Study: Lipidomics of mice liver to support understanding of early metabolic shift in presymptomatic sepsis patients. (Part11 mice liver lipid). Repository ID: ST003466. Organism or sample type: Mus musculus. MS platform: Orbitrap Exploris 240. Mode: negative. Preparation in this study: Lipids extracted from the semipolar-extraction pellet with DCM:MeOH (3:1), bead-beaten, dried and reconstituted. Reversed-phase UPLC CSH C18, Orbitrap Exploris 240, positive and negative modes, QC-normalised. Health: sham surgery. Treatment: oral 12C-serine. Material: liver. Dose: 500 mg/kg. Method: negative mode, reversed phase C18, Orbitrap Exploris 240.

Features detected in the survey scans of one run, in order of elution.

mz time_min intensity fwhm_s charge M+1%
1302.246 14.61 2.9e5 7 1 108
1223.229 14.61 2.1e5 7 1 116
1305.234 14.62 1.6e5 6 - -
697.610 14.64 2.0e5 4 1 51
670.591 14.66 4.4e5 4 1 47
1254.217 14.66 1.6e5 8 - -
1293.225 14.67 8.9e5 4 1 115
1298.221 14.67 2.8e5 4 1 57
877.214 14.67 2.0e5 3 - -
1247.306 14.67 1.5e5 3 - -
240.059 14.68 7.2e5 4 - -
241.056 14.68 6.6e5 3 - -
1173.289 14.68 5.4e5 3 1 112
387.097 14.68 4.6e5 4 1 30
203.087 14.68 4.2e5 4 - -
514.893 14.68 4.0e5 66 - -
298.046 14.68 3.5e5 4 - -
582.880 14.68 3.4e5 7 - -
572.852 14.68 2.1e5 45 - -
299.044 14.68 2.1e5 5 - -
951.234 14.68 1.9e5 4 1 73
1248.308 14.68 1.9e5 3 1 111
1470.125 14.68 1.8e5 3 2 119
875.145 14.68 1.7e5 5 - -
1099.272 14.68 1.7e5 3 1 76
1470.563 14.68 1.4e5 3 - -
879.215 14.68 1.4e5 3 - -
1397.237 14.69 1.0e6 11 1 135
1482.342 14.69 3.8e5 4 1 138
1312.187 14.69 2.5e5 3 1 70
504.864 14.69 2.0e5 22 - -
203.074 14.69 1.9e5 3 - -
201.071 14.69 1.6e5 5 - -
1381.222 14.69 1.5e5 5 1 81
743.139 14.70 7.6e5 6 1 72
1223.131 14.70 1.9e5 5 - -
1235.149 14.70 1.7e5 5 1 117
1453.261 14.74 1.7e5 29 1 78
1376.245 14.74 1.5e5 9 1 93
1287.279 14.74 1.3e5 3 1 119
299.002 14.75 1.9e5 8 - -
1499.159 14.75 1.4e5 14 - -
713.574 14.76 1.6e5 4 1 44
1434.213 14.76 1.5e5 20 1 131
493.242 14.78 2.2e5 7 1 32
210.950 14.78 2.0e5 9 - -
1301.245 14.80 2.8e5 10 1 112
1174.290 14.80 2.1e5 3 1 92
1173.290 14.80 1.7e5 5 - -
341.049 14.80 1.5e5 9 - -
1246.234 14.81 1.4e5 5 - -
1224.228 14.82 2.7e5 8 1 116
1223.227 14.82 2.0e5 7 - -
1306.216 14.82 1.4e5 5 - -
1405.327 14.83 6.8e5 3 1 131
1416.225 14.83 1.6e5 3 1 125
804.106 14.83 1.5e5 6 1 77
1097.201 14.84 5.5e5 7 1 109
1312.207 14.84 2.2e5 11 1 59
1277.101 14.84 2.0e5 11 - -
875.145 14.84 1.7e5 6 1 79
1441.191 14.85 4.0e5 21 1 94
1368.151 14.85 3.3e5 6 1 102
1025.162 14.85 2.7e5 7 - -
1027.161 14.85 2.6e5 7 - -
803.105 14.85 1.5e5 7 - -
1254.224 14.85 1.5e5 8 1 57
1088.127 14.86 2.3e5 7 1 63
299.044 14.87 1.8e5 4 - -
297.047 14.89 1.1e6 4 - -
224.027 14.89 1.1e6 3 1 8
225.025 14.89 7.6e5 4 - -
240.059 14.89 2.6e5 4 - -
298.047 14.89 2.5e5 3 - -
241.056 14.89 2.2e5 4 - -
1247.306 14.89 1.5e5 3 1 121
1337.268 14.90 7.0e5 16 1 120
1175.289 14.90 1.6e5 8 - -
1444.185 14.90 1.5e5 21 1 73
684.606 14.91 7.6e5 5 1 44
1440.193 14.91 3.4e5 21 - -
711.625 14.91 3.3e5 4 1 45
1439.194 14.91 2.4e5 23 - -
1176.288 14.95 1.3e5 8 - -
493.242 14.96 2.0e5 8 - -
461.116 14.96 1.6e5 5 1 41
1224.227 14.96 1.5e5 5 - -
341.049 14.98 1.4e5 9 - -
743.139 15.06 4.7e5 8 1 72
313.078 15.07 1.1e6 4 1 21
297.047 15.07 6.8e5 4 - -
224.027 15.07 6.2e5 4 1 8
225.025 15.07 5.1e5 4 - -
240.058 15.07 1.9e5 4 - -
1277.301 15.07 1.7e5 11 1 105
241.056 15.07 1.5e5 4 - -
298.047 15.07 1.3e5 4 - -
1480.345 15.09 1.5e5 6 1 121
1421.949 15.17 5.1e5 5 1 87
1443.932 15.17 1.8e5 5 1 79
493.242 15.19 2.6e5 7 1 30
341.049 15.20 1.6e5 9 1 13
1403.233 15.20 1.2e5 6 - -
346.018 15.20 1.2e5 7 - -
1469.947 15.22 6.1e5 4 1 88
239.060 15.25 8.9e5 4 - -
313.078 15.25 6.0e5 4 1 23
224.027 15.25 3.8e5 4 - -
297.047 15.25 3.8e5 4 1 20
225.025 15.25 2.7e5 4 - -
240.059 15.25 1.4e5 4 - -
1473.980 15.29 2.1e5 5 1 87
341.049 15.36 1.4e5 8 - -
1423.964 15.41 1.7e5 5 1 101
239.060 15.42 5.5e5 4 - -
313.078 15.42 3.5e5 4 1 25
224.027 15.42 2.3e5 4 - -
297.047 15.42 2.3e5 4 1 24
225.025 15.42 1.9e5 4 - -
1449.980 15.44 7.2e5 5 1 82
1471.962 15.44 2.5e5 5 1 84
223.028 15.58 1.0e6 4 - -
239.060 15.58 3.3e5 5 - -
313.078 15.58 2.5e5 4 1 21
297.047 15.58 1.4e5 5 1 29
224.027 15.58 1.4e5 4 - -
1451.995 15.66 1.4e5 5 1 98
223.028 15.72 6.1e5 5 - -
223.028 15.86 4.8e5 5 - -
299.002 16.16 2.7e5 68 1 9
210.950 16.16 2.1e5 37 - -
256.955 16.16 1.8e5 50 - -
493.242 16.42 3.8e5 18 1 26
491.359 16.42 1.7e5 45 - -
346.018 16.42 1.4e5 64 1 15
297.153 18.77 1.4e5 231 - -
299.919 19.18 1.4e5 184 - -
364.877 19.36 1.3e5 201 - -
432.865 19.40 1.2e5 213 - -
500.852 19.61 1.5e5 178 - -
394.891 19.69 1.6e5 3 - -
339.200 19.83 1.6e5 420 - -
459.884 19.87 1.3e5 175 - -
240.929 20.04 1.7e5 241 - -
323.909 20.08 1.7e5 203 - -
265.951 20.10 2.7e5 196 - -
527.872 20.10 1.6e5 154 - -
391.897 20.17 1.3e5 195 - -
444.891 20.32 1.5e5 127 - -
298.887 20.57 1.3e5 247 - -
394.890 20.68 2.3e5 3 - -
326.903 20.68 1.3e5 3 - -
401.925 20.74 2.4e5 164 - -
568.840 20.74 1.6e5 166 - -
333.938 20.76 3.4e5 192 - -
469.913 20.76 2.3e5 131 - -
595.859 20.80 1.6e5 163 - -
326.903 20.85 1.3e5 3 - -
367.906 20.91 3.5e5 148 - -
636.827 20.92 1.7e5 110 - -
231.932 20.93 2.6e5 230 - -
503.881 20.93 2.1e5 103 - -
296.890 20.94 1.9e5 244 - -
435.894 20.96 2.0e5 159 - -
663.846 20.96 1.5e5 80 - -
638.824 20.96 1.3e5 25 - -
537.901 20.97 2.4e5 114 - -
308.916 20.97 2.1e5 149 - -
580.866 20.97 1.9e5 56 - -
526.854 20.97 1.5e5 23 - -
648.853 20.97 1.4e5 50 - -
571.868 20.97 1.3e5 41 - -
306.919 20.98 6.6e5 215 - -
578.869 20.98 5.9e5 67 - -
238.932 20.98 4.9e5 264 - -
442.894 20.98 4.6e5 119 - -
374.906 20.98 4.1e5 192 1 10
512.878 20.98 1.9e5 24 - -
704.814 20.98 1.9e5 18 - -
741.860 20.98 1.7e5 14 - -
799.819 20.98 1.6e5 5 - -
646.856 20.99 5.3e5 10 - -
510.881 20.99 5.1e5 109 - -
782.830 20.99 4.2e5 6 - -
850.817 20.99 2.9e5 5 - -
605.888 20.99 2.6e5 92 - -
673.875 20.99 2.0e5 49 - -
809.846 20.99 1.6e5 6 - -
908.775 20.99 1.5e5 9 - -
877.833 20.99 1.3e5 7 - -
556.874 20.99 1.3e5 6 - -
714.843 21.00 4.8e5 7 1 14
203.087 21.00 3.5e5 9 - -
918.806 21.00 3.1e5 5 - -
439.888 21.00 2.1e5 6 - -
986.792 21.00 2.1e5 5 - -
779.825 21.00 1.9e5 4 - -
692.849 21.00 1.9e5 4 - -
784.829 21.00 1.7e5 6 - -
624.861 21.00 1.7e5 3 - -
719.861 21.00 1.4e5 5 - -
920.805 21.00 1.4e5 6 - -
860.847 21.01 6.6e5 6 1 16
536.884 21.01 6.1e5 7 - -
634.890 21.01 6.0e5 6 1 19
235.926 21.01 5.3e5 11 - -
566.903 21.01 5.1e5 7 1 39
498.915 21.01 4.6e5 6 1 25
468.897 21.01 4.4e5 7 - -
928.834 21.01 4.3e5 5 1 20
770.865 21.01 3.5e5 6 1 30
249.978 21.01 3.2e5 7 - -
371.901 21.01 2.9e5 5 - -
996.823 21.01 2.7e5 5 - -
507.876 21.01 2.6e5 5 - -
225.897 21.01 2.5e5 5 - -
711.838 21.01 2.2e5 3 - -
643.850 21.01 2.0e5 6 - -
594.842 21.01 1.8e5 20 - -
828.823 21.01 1.7e5 3 - -
852.817 21.01 1.5e5 5 - -
352.911 21.01 1.5e5 8 - -
760.836 21.01 1.5e5 5 - -
915.799 21.01 1.4e5 5 1 91
1132.797 21.01 1.3e5 5 - -
1148.771 21.01 1.2e5 5 - -
980.776 21.01 1.2e5 9 - -
724.872 21.02 1.2e6 6 1 12
294.953 21.02 9.4e5 9 1 15
792.859 21.02 8.9e5 6 1 15
672.858 21.02 6.2e5 6 - -
740.846 21.02 5.6e5 5 - -
430.928 21.02 4.8e5 7 1 20
702.877 21.02 4.6e5 6 1 30
808.834 21.02 4.3e5 5 - -
876.821 21.02 3.9e5 5 - -
944.808 21.02 2.8e5 5 1 38
798.810 21.02 2.8e5 9 - -
906.841 21.02 2.3e5 6 - -
400.909 21.02 2.1e5 6 - -
688.834 21.02 1.6e5 5 - -
1058.790 21.02 1.6e5 5 - -
892.794 21.02 1.6e5 5 1 81
332.922 21.02 1.5e5 7 - -
960.782 21.02 1.5e5 3 1 39
974.826 21.02 1.3e5 6 - -
620.846 21.02 1.2e5 5 - -
604.871 21.03 7.1e5 6 - -
650.867 21.03 6.1e5 7 1 20
343.994 21.03 2.6e5 17 - -
934.786 21.03 2.6e5 6 1 36
730.822 21.03 2.6e5 9 - -
838.852 21.03 2.4e5 6 1 31
1012.796 21.03 2.1e5 5 1 25
1064.811 21.03 2.0e5 6 - -
990.804 21.03 2.0e5 7 - -
776.816 21.03 1.8e5 9 - -
870.804 21.03 1.8e5 5 - -
824.809 21.03 1.5e5 7 1 62
640.843 21.03 1.5e5 8 - -
1070.759 21.03 1.4e5 7 - -
203.074 21.03 1.3e5 6 - -
1028.770 21.03 1.3e5 4 1 46
1126.777 21.03 1.3e5 5 - -
202.079 21.04 1.1e6 12 1 16
226.966 21.04 9.8e5 12 1 14
378.918 21.04 6.6e5 11 - -
582.880 21.04 6.3e5 7 1 13
514.893 21.04 5.9e5 7 1 13
718.854 21.04 5.2e5 6 - -
786.841 21.04 4.6e5 7 1 30
854.829 21.04 3.9e5 5 - -
922.816 21.04 2.8e5 5 - -
866.797 21.04 2.5e5 8 - -
594.855 21.04 2.1e5 5 - -
734.829 21.04 2.0e5 7 - -
1002.773 21.04 1.9e5 6 - -
364.938 21.04 1.9e5 7 - -
666.842 21.04 1.9e5 8 - -
598.854 21.04 1.8e5 7 - -
1006.777 21.04 1.7e5 5 1 43
696.860 21.04 1.5e5 10 - -
756.821 21.04 1.4e5 7 - -
938.792 21.04 1.4e5 6 1 80
912.791 21.04 1.4e5 6 - -
1138.747 21.04 1.4e5 6 - -
628.873 21.04 1.4e5 12 - -
1064.747 21.04 1.3e5 7 - -
746.802 21.04 1.3e5 5 - -
446.905 21.05 5.2e5 7 - -
458.880 21.05 2.6e5 7 - -
390.892 21.05 2.6e5 6 - -
662.837 21.05 2.4e5 9 - -
526.868 21.05 1.9e5 7 - -
802.816 21.05 1.7e5 7 1 51
928.774 21.05 1.6e5 6 - -
588.837 21.05 1.4e5 10 - -
844.801 21.05 1.4e5 8 - -
1018.750 21.05 1.4e5 5 - -
882.776 21.05 1.4e5 5 - -
996.761 21.05 1.3e5 5 - -
310.931 21.06 4.2e5 15 - -
254.917 21.06 3.1e5 10 - -
708.829 21.06 1.5e5 9 - -
860.785 21.06 1.4e5 7 - -
644.850 21.06 1.4e5 17 - -
656.825 21.06 1.4e5 9 - -
792.795 21.06 1.3e5 5 - -
322.904 21.08 2.7e5 8 - -
724.809 21.10 1.3e5 8 - -
239.949 21.14 2.4e5 5 - -
420.841 21.14 1.8e5 5 - -
492.898 21.16 1.4e5 22 - -
384.875 21.18 1.3e5 17 - -
424.911 21.19 1.3e5 26 - -
239.949 21.20 2.0e5 4 - -
576.863 21.22 1.5e5 22 - -
272.959 21.24 1.6e5 23 - -
239.949 21.41 1.6e5 5 - -
249.978 21.84 4.2e5 3 - -
235.926 21.84 3.7e5 3 - -
239.949 21.84 3.2e5 3 - -
225.897 21.84 3.2e5 3 - -
352.854 21.84 1.8e5 4 - -
